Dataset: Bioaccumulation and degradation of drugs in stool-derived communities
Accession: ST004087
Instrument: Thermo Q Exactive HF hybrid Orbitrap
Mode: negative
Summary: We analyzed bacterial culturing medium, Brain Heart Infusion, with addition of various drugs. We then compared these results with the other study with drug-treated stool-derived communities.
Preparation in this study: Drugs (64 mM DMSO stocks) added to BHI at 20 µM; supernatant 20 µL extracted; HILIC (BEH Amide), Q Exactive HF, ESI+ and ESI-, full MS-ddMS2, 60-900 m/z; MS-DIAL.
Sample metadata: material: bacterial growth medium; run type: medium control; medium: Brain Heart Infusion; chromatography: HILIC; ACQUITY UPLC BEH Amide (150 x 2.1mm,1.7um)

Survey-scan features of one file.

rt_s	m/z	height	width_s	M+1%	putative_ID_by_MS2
28	221.012	4.6e6	2	-
28	377.012	2.1e6	1	-
28	183.066	2.0e6	6	13
28	197.082	1.8e6	2	10
28	272.024	1.8e6	2	-
28	181.087	1.6e6	2	-
28	362.997	5.4e6	2	11
28	173.118	3.7e6	2	-	C9H17O3-
28	171.066	2.8e6	2	-
28	68.995	2.2e6	9	-
28	325.185	2.2e6	2	22
29	195.066	4.4e6	2	9
29	128.043	2.3e6	2	-
29	213.963	1.8e6	2	-
29	173.986	3.2e8	2	6
29	348.981	2.4e7	2	-
29	254.982	1.7e7	2	7	C6H7O9S-
29	436.002	1.3e7	2	17
29	379.975	1.3e7	2	-
29	253.943	9.3e6	2	-
29	393.991	5.3e6	2	15
29	433.986	4.8e6	2	-
29	177.055	4.0e6	2	-
29	311.169	2.1e6	2	19
29	174.985	2.0e6	2	-
30	112.985	1.5e8	2	2
30	68.995	1.6e7	2	-
30	206.997	1.3e7	2	6
30	226.978	4.2e6	1	-	C4HF6O4-
30	386.996	2.9e7	2	14
30	125.060	2.7e7	2	7
30	96.008	2.3e6	2	-
30	212.002	2.2e8	2	8	C8H6NO4S-
30	188.002	7.9e7	2	7	C6H6NO4S-
30	401.012	3.1e7	2	16
30	425.012	9.0e6	2	-	C16H13N2O8S2-
30	367.159	6.9e6	2	21
30	450.017	3.9e6	2	15
30	291.959	3.6e6	2	-
30	448.002	2.8e6	2	-
